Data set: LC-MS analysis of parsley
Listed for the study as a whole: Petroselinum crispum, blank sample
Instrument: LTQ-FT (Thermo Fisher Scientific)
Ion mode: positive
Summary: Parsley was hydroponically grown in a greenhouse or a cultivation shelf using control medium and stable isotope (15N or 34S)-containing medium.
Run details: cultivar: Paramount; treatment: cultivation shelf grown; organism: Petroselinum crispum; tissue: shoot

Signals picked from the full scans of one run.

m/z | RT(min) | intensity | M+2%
1105.692 | 75.55 | 3.7e4 | -
502.599 | 75.61 | 3.8e4 | -
253.086 | 75.82 | 3.9e4 | -
518.324 | 75.89 | 1.4e5 | -
220.169 | 75.89 | 1.2e5 | -
696.416 | 75.92 | 1.0e5 | 9
661.379 | 75.92 | 7.2e4 | -
552.839 | 75.92 | 5.0e4 | -
615.404 | 75.92 | 4.8e4 | -
614.271 | 76.01 | 5.6e4 | -
221.172 | 76.04 | 5.0e4 | -
261.196 | 76.07 | 5.7e4 | -
552.856 | 76.07 | 5.4e4 | -
502.598 | 76.07 | 3.8e4 | -
614.288 | 76.10 | 7.7e4 | -
691.072 | 76.10 | 6.3e4 | -
614.299 | 76.10 | 4.7e4 | -
552.870 | 76.10 | 4.3e4 | -
439.332 | 76.13 | 4.3e4 | -
402.358 | 76.19 | 5.6e4 | -
614.266 | 76.26 | 5.5e4 | -
691.045 | 76.26 | 5.3e4 | -
552.842 | 76.26 | 4.7e4 | -
614.250 | 76.29 | 4.8e4 | -
715.274 | 76.38 | 4.1e4 | 17
614.284 | 76.48 | 3.8e4 | -
529.277 | 76.89 | 6.1e4 | -
511.136 | 76.89 | 3.7e4 | -
545.251 | 76.93 | 5.7e4 | -
495.162 | 76.93 | 4.1e4 | -
489.284 | 76.96 | 1.2e5 | -
273.196 | 77.43 | 1.3e5 | -
679.390 | 77.46 | 5.5e4 | -
489.306 | 77.49 | 7.3e4 | -
471.295 | 77.52 | 7.1e4 | -
506.332 | 77.56 | 6.9e4 | -
552.856 | 77.81 | 4.0e4 | -
1116.298 | 77.85 | 3.8e4 | -
691.061 | 77.89 | 4.8e4 | -
614.273 | 77.93 | 5.6e4 | -
552.846 | 77.93 | 5.2e4 | -
614.283 | 78.01 | 5.3e4 | -
552.864 | 78.01 | 4.6e4 | -
691.076 | 78.01 | 4.3e4 | -
287.091 | 78.04 | 8.4e4 | -
337.273 | 78.07 | 5.1e4 | -
614.294 | 78.10 | 4.3e4 | -
478.283 | 78.20 | 6.1e4 | 12
552.851 | 78.20 | 4.3e4 | -
337.274 | 78.24 | 9.6e4 | -
836.507 | 78.24 | 8.0e4 | 16
955.579 | 78.24 | 6.7e4 | 18
397.178 | 78.24 | 4.2e4 | -
381.203 | 78.27 | 9.5e4 | -
739.418 | 78.27 | 6.8e4 | 12
234.149 | 78.76 | 4.4e4 | -
193.122 | 78.76 | 4.1e4 | -
614.307 | 78.80 | 4.2e4 | -
552.878 | 78.83 | 3.9e4 | -
193.122 | 78.86 | 5.9e4 | -
193.122 | 78.86 | 4.4e4 | -
234.149 | 78.90 | 5.6e4 | -
614.297 | 78.90 | 4.0e4 | -
614.269 | 78.96 | 3.9e4 | -
677.372 | 79.03 | 7.0e4 | -
693.345 | 79.06 | 7.6e4 | -
614.287 | 79.06 | 4.7e4 | -
655.370 | 79.06 | 3.9e4 | -
493.337 | 79.09 | 6.3e4 | -
287.091 | 79.19 | 6.0e4 | -
955.579 | 79.59 | 8.9e4 | 22
614.286 | 79.59 | 3.7e4 | -
614.260 | 79.72 | 3.8e4 | -
614.277 | 79.78 | 4.0e4 | -
614.269 | 79.81 | 4.0e4 | -
614.299 | 79.87 | 3.9e4 | -
614.289 | 79.97 | 5.0e4 | -
552.861 | 79.97 | 4.5e4 | -
691.071 | 79.97 | 4.4e4 | -
614.300 | 80.07 | 3.9e4 | -
287.091 | 80.13 | 4.0e4 | -
235.189 | 80.19 | 5.6e4 | -
614.266 | 80.19 | 4.3e4 | -
552.840 | 80.19 | 3.8e4 | -
287.091 | 80.39 | 3.8e4 | -
353.269 | 80.59 | 6.1e4 | -
553.277 | 80.59 | 5.9e4 | -
537.303 | 80.59 | 4.4e4 | -
497.311 | 80.63 | 1.2e5 | 4
532.348 | 80.63 | 9.0e4 | -
515.321 | 80.66 | 6.7e4 | 8
655.390 | 80.90 | 1.4e5 | 7
200.201 | 80.90 | 5.0e4 | -
672.416 | 80.93 | 8.0e4 | 7
693.345 | 80.93 | 4.0e4 | 10
200.201 | 81.03 | 4.1e4 | -
614.287 | 81.30 | 4.0e4 | -
1039.675 | 81.40 | 5.3e4 | 21
614.266 | 81.44 | 4.4e4 | -
552.841 | 81.44 | 3.9e4 | -
691.045 | 81.44 | 3.8e4 | -
520.328 | 81.49 | 1.4e5 | 6
552.858 | 81.49 | 4.8e4 | -
614.277 | 81.52 | 5.0e4 | -
598.317 | 81.52 | 4.5e4 | -
691.063 | 81.52 | 4.4e4 | -
327.271 | 81.58 | 4.4e4 | -
832.625 | 81.61 | 5.6e4 | -
614.315 | 81.61 | 3.9e4 | -
614.334 | 81.65 | 4.5e4 | -
552.896 | 81.68 | 5.3e4 | -
502.635 | 81.68 | 3.8e4 | -
287.091 | 81.75 | 4.1e4 | -
614.302 | 81.78 | 6.0e4 | -
327.271 | 81.78 | 5.8e4 | -
552.874 | 81.78 | 5.2e4 | -
651.156 | 81.80 | 7.8e4 | 9
691.091 | 81.80 | 4.7e4 | -
204.102 | 81.83 | 4.6e4 | -
614.294 | 81.89 | 5.3e4 | -
691.079 | 81.89 | 4.8e4 | -
341.251 | 81.89 | 4.0e4 | -
517.186 | 81.95 | 1.1e5 | 7
614.279 | 81.95 | 5.2e4 | -
552.853 | 81.95 | 4.4e4 | -
633.415 | 81.98 | 5.4e4 | -
491.352 | 81.98 | 3.7e4 | -
583.398 | 82.01 | 7.3e4 | 9
327.271 | 82.01 | 4.4e4 | -
552.859 | 82.01 | 4.0e4 | -
614.281 | 82.04 | 4.8e4 | -
691.063 | 82.04 | 4.2e4 | -
599.409 | 82.08 | 3.9e4 | -
482.324 | 82.17 | 5.5e4 | -
614.303 | 82.30 | 3.8e4 | -
887.492 | 82.52 | 5.7e4 | 30
271.096 | 82.52 | 5.5e4 | -
251.200 | 82.58 | 6.4e4 | -
903.456 | 82.61 | 1.2e5 | -
882.536 | 82.61 | 7.8e4 | -
614.289 | 82.61 | 6.1e4 | -
271.096 | 82.61 | 6.0e4 | -
552.861 | 82.61 | 5.5e4 | -
919.428 | 82.61 | 4.2e4 | 50
450.285 | 82.63 | 1.4e5 | -
614.273 | 82.63 | 6.0e4 | -
691.054 | 82.63 | 4.9e4 | -
827.471 | 82.63 | 3.7e4 | -
433.251 | 82.66 | 4.8e4 | 22
395.219 | 82.69 | 1.3e5 | -
859.407 | 82.69 | 8.8e4 | 44
552.852 | 82.69 | 5.7e4 | -
502.595 | 82.69 | 3.9e4 | -
614.282 | 82.72 | 6.7e4 | -
411.193 | 82.72 | 6.6e4 | -
745.467 | 82.72 | 5.5e4 | -
371.222 | 82.75 | 4.9e4 | 13
691.080 | 82.75 | 4.6e4 | -
502.602 | 82.75 | 3.9e4 | -
767.449 | 82.78 | 9.1e4 | 18
614.296 | 82.81 | 5.3e4 | -
552.867 | 82.81 | 5.0e4 | -
952.592 | 82.84 | 7.5e4 | 19
520.352 | 83.06 | 4.6e4 | -
558.296 | 83.10 | 3.7e4 | -
614.261 | 83.13 | 3.7e4 | -
552.853 | 83.16 | 3.7e4 | -
614.284 | 83.19 | 4.2e4 | -
471.214 | 83.45 | 1.3e5 | -
433.258 | 83.45 | 1.2e5 | -
450.285 | 83.45 | 6.8e4 | -
455.240 | 83.45 | 6.4e4 | -
614.317 | 83.45 | 3.8e4 | -
614.286 | 83.54 | 3.7e4 | -
886.544 | 83.58 | 9.3e4 | 15
614.296 | 83.61 | 4.4e4 | -
454.284 | 83.64 | 4.8e4 | -
907.579 | 83.66 | 1.1e5 | 13
313.274 | 83.69 | 4.2e4 | -
614.288 | 83.69 | 4.1e4 | -
614.307 | 83.76 | 4.2e4 | -
522.283 | 84.09 | 7.5e4 | -
565.147 | 84.19 | 4.7e4 | -
517.352 | 84.22 | 4.1e4 | -
714.443 | 84.26 | 6.4e4 | 9
679.405 | 84.26 | 5.2e4 | 12
719.398 | 84.26 | 4.5e4 | -
735.371 | 84.26 | 4.4e4 | -
480.308 | 84.49 | 3.8e4 | -
327.271 | 85.12 | 3.9e4 | -
327.271 | 85.64 | 4.2e4 | -
248.201 | 85.73 | 1.2e5 | -
534.364 | 85.73 | 4.2e4 | -
614.292 | 85.73 | 3.9e4 | -
499.326 | 85.73 | 3.8e4 | -
691.092 | 85.92 | 3.8e4 | -
614.319 | 86.02 | 4.2e4 | -
552.884 | 86.11 | 3.8e4 | -
233.044 | 86.14 | 1.4e5 | -
480.308 | 86.20 | 9.6e4 | -
658.408 | 86.40 | 6.1e4 | 8
272.100 | 86.73 | 4.2e4 | -
502.603 | 86.76 | 4.0e4 | -
496.340 | 86.83 | 4.9e4 | -
1127.637 | 86.83 | 4.1e4 | -
614.274 | 86.86 | 5.5e4 | -
552.845 | 86.86 | 4.7e4 | -
691.055 | 86.86 | 4.3e4 | -
789.797 | 86.89 | 4.0e4 | -
695.705 | 86.93 | 1.1e5 | -
614.293 | 86.93 | 8.0e4 | -
552.865 | 86.93 | 6.8e4 | -
691.077 | 86.93 | 6.3e4 | -
677.022 | 86.93 | 4.6e4 | -
568.144 | 86.96 | 7.5e4 | -
911.369 | 86.96 | 7.4e4 | -
1120.613 | 86.96 | 4.8e4 | -
614.317 | 86.99 | 7.6e4 | -
843.097 | 86.99 | 7.1e4 | -
691.103 | 86.99 | 6.5e4 | -
614.740 | 86.99 | 6.3e4 | -
750.205 | 86.99 | 5.9e4 | -
562.073 | 86.99 | 5.5e4 | -
612.647 | 86.99 | 5.5e4 | -
747.089 | 86.99 | 5.0e4 | -
1124.114 | 86.99 | 4.4e4 | -
675.750 | 86.99 | 4.2e4 | -
481.135 | 86.99 | 4.0e4 | -
695.203 | 87.02 | 1.1e5 | -
552.897 | 87.02 | 6.8e4 | -
502.640 | 87.02 | 4.7e4 | -
789.852 | 87.02 | 4.1e4 | -
552.889 | 87.04 | 6.6e4 | -
519.212 | 87.04 | 6.4e4 | -
502.626 | 87.04 | 4.1e4 | -
552.882 | 87.04 | 4.1e4 | -
614.335 | 87.08 | 7.8e4 | -
552.904 | 87.08 | 6.2e4 | -
691.127 | 87.08 | 6.2e4 | -
691.089 | 87.16 | 4.0e4 | -
614.324 | 87.20 | 6.4e4 | -
327.271 | 87.40 | 4.2e4 | -
327.271 | 87.72 | 4.4e4 | -
557.457 | 87.96 | 6.1e4 | 7
546.319 | 88.16 | 7.7e4 | -
733.519 | 88.30 | 3.8e4 | 15
327.271 | 88.63 | 4.8e4 | -
663.372 | 88.84 | 1.1e5 | 8
623.379 | 88.84 | 8.2e4 | 10
658.416 | 88.87 | 1.2e5 | -
679.346 | 88.87 | 1.2e5 | 9
605.369 | 88.87 | 4.6e4 | -
506.324 | 89.04 | 5.3e4 | -
552.876 | 89.08 | 3.9e4 | -
552.883 | 89.18 | 4.0e4 | -
614.331 | 89.21 | 3.7e4 | -
614.296 | 89.31 | 4.5e4 | -
552.868 | 89.31 | 4.1e4 | -
614.315 | 89.38 | 4.6e4 | -
327.271 | 89.38 | 4.5e4 | -
552.885 | 89.38 | 3.9e4 | -
825.370 | 89.41 | 1.3e5 | 15
534.296 | 89.41 | 4.6e4 | -
808.626 | 89.47 | 5.9e4 | -
614.329 | 89.47 | 4.7e4 | -
552.890 | 89.47 | 4.2e4 | -
498.347 | 89.57 | 4.9e4 | -
614.319 | 89.64 | 4.1e4 | -
614.286 | 90.26 | 4.1e4 | -
235.169 | 90.26 | 3.7e4 | -
373.178 | 90.30 | 5.9e4 | -
614.318 | 90.36 | 3.9e4 | -
327.271 | 90.60 | 5.2e4 | -
747.372 | 90.67 | 7.8e4 | 9
731.398 | 90.67 | 4.2e4 | 9
726.442 | 90.71 | 9.0e4 | 10
691.406 | 90.71 | 4.3e4 | -
658.408 | 90.74 | 4.4e4 | -
614.304 | 90.88 | 3.8e4 | -
327.271 | 90.91 | 5.0e4 | -
614.286 | 91.05 | 3.8e4 | -
295.227 | 91.19 | 6.6e4 | -
277.216 | 91.19 | 4.4e4 | -
614.297 | 91.33 | 3.8e4 | -
853.496 | 91.47 | 5.7e4 | -
679.346 | 91.50 | 6.6e4 | -
888.532 | 91.50 | 6.5e4 | -
614.303 | 91.50 | 3.9e4 | -
658.416 | 91.54 | 8.8e4 | -
663.372 | 91.54 | 4.1e4 | -
583.415 | 91.67 | 1.3e5 | 7
634.408 | 91.70 | 6.7e4 | 11
614.278 | 91.74 | 3.9e4 | -
377.102 | 91.74 | 3.9e4 | -
614.286 | 91.87 | 4.1e4 | -
684.432 | 92.01 | 9.3e4 | 9
689.388 | 92.01 | 5.6e4 | 10
705.361 | 92.04 | 8.7e4 | -
327.271 | 92.42 | 6.3e4 | -
1071.568 | 92.76 | 6.0e4 | -
1072.571 | 92.79 | 6.0e4 | -
1072.237 | 92.86 | 8.3e4 | -
1072.905 | 92.86 | 3.8e4 | -
614.294 | 93.33 | 3.9e4 | -
614.266 | 93.50 | 4.1e4 | -
552.841 | 93.50 | 3.7e4 | -
552.866 | 93.54 | 3.8e4 | -
552.875 | 93.64 | 4.2e4 | -
827.385 | 93.77 | 8.6e4 | 12
657.413 | 93.88 | 5.0e4 | -
614.284 | 93.88 | 4.6e4 | -
691.072 | 93.88 | 3.8e4 | -
635.431 | 93.91 | 1.4e5 | -
601.425 | 93.94 | 9.4e4 | 10
651.426 | 93.94 | 5.3e4 | -
614.292 | 93.94 | 4.6e4 | -
565.404 | 93.94 | 4.0e4 | -
673.387 | 93.98 | 5.0e4 | -
636.434 | 94.04 | 5.4e4 | -
614.304 | 94.07 | 4.7e4 | -
614.316 | 94.17 | 4.8e4 | -
552.887 | 94.17 | 4.4e4 | -
691.103 | 94.17 | 4.1e4 | -
421.201 | 94.28 | 5.7e4 | -
889.386 | 94.35 | 3.7e4 | -
552.861 | 94.51 | 4.7e4 | -
700.454 | 94.65 | 5.5e4 | -
515.111 | 94.68 | 6.2e4 | -
691.087 | 94.68 | 4.3e4 | -
477.155 | 94.71 | 9.9e4 | -
614.299 | 94.71 | 5.1e4 | -
552.870 | 94.71 | 4.4e4 | -
698.424 | 94.74 | 3.9e4 | -
704.437 | 94.74 | 3.8e4 | -
614.308 | 94.77 | 4.9e4 | -
501.358 | 94.87 | 1.2e5 | -
614.290 | 94.87 | 5.2e4 | -
614.277 | 94.93 | 5.1e4 | -
552.850 | 94.96 | 3.8e4 | -
287.091 | 95.09 | 4.5e4 | -
327.271 | 95.12 | 7.0e4 | -
657.413 | 95.15 | 4.4e4 | -
636.434 | 95.15 | 3.8e4 | -
287.091 | 95.18 | 5.3e4 | -
673.387 | 95.18 | 4.6e4 | -
614.295 | 95.18 | 4.3e4 | -
691.072 | 95.22 | 4.7e4 | -
635.431 | 95.25 | 1.0e5 | -
599.410 | 95.31 | 9.3e4 | -
614.302 | 95.31 | 4.3e4 | -
552.865 | 95.34 | 4.5e4 | -
614.256 | 95.37 | 4.1e4 | -
763.418 | 95.41 | 8.8e4 | 15
531.368 | 95.44 | 7.0e4 | -
552.856 | 95.44 | 5.1e4 | -
715.403 | 95.47 | 6.1e4 | 16
287.091 | 95.53 | 4.9e4 | -
614.264 | 95.56 | 5.0e4 | -
691.048 | 95.56 | 4.3e4 | -
614.252 | 95.62 | 4.6e4 | -
552.829 | 95.62 | 3.8e4 | -
691.030 | 95.62 | 3.7e4 | -
552.841 | 95.65 | 4.1e4 | -
601.425 | 95.71 | 9.7e4 | -
583.415 | 95.74 | 1.1e5 | 9
565.404 | 95.74 | 4.2e4 | -
552.847 | 95.78 | 3.7e4 | -
691.070 | 95.88 | 3.9e4 | -
552.858 | 95.92 | 3.9e4 | -
614.293 | 96.02 | 4.6e4 | -
552.866 | 96.02 | 4.1e4 | -
698.448 | 96.33 | 1.2e5 | 8
817.451 | 96.36 | 3.8e4 | -
719.377 | 96.40 | 1.1e5 | -
703.403 | 96.40 | 4.6e4 | -
552.850 | 96.51 | 4.3e4 | -
614.263 | 96.68 | 4.6e4 | -
552.838 | 96.68 | 4.1e4 | -
691.042 | 96.68 | 4.0e4 | -
864.527 | 96.72 | 5.0e4 | 16
847.501 | 96.72 | 3.9e4 | 17
885.456 | 96.72 | 3.7e4 | -
614.277 | 96.83 | 5.0e4 | -
691.062 | 96.83 | 4.5e4 | -
818.542 | 96.90 | 7.2e4 | 21
710.448 | 96.90 | 5.3e4 | -
693.421 | 96.90 | 3.8e4 | -
731.377 | 96.94 | 5.3e4 | -
839.471 | 96.98 | 6.9e4 | 11
614.292 | 97.01 | 5.2e4 | -
1066.238 | 97.05 | 1.1e5 | -
473.363 | 97.12 | 1.1e5 | -
1067.908 | 97.12 | 3.8e4 | -
691.091 | 97.23 | 4.3e4 | -
864.527 | 97.31 | 1.1e5 | 17
847.501 | 97.31 | 7.0e4 | 19
614.271 | 97.31 | 4.1e4 | -
885.456 | 97.34 | 1.0e5 | 12
614.301 | 97.34 | 4.9e4 | -
691.076 | 97.34 | 4.5e4 | -
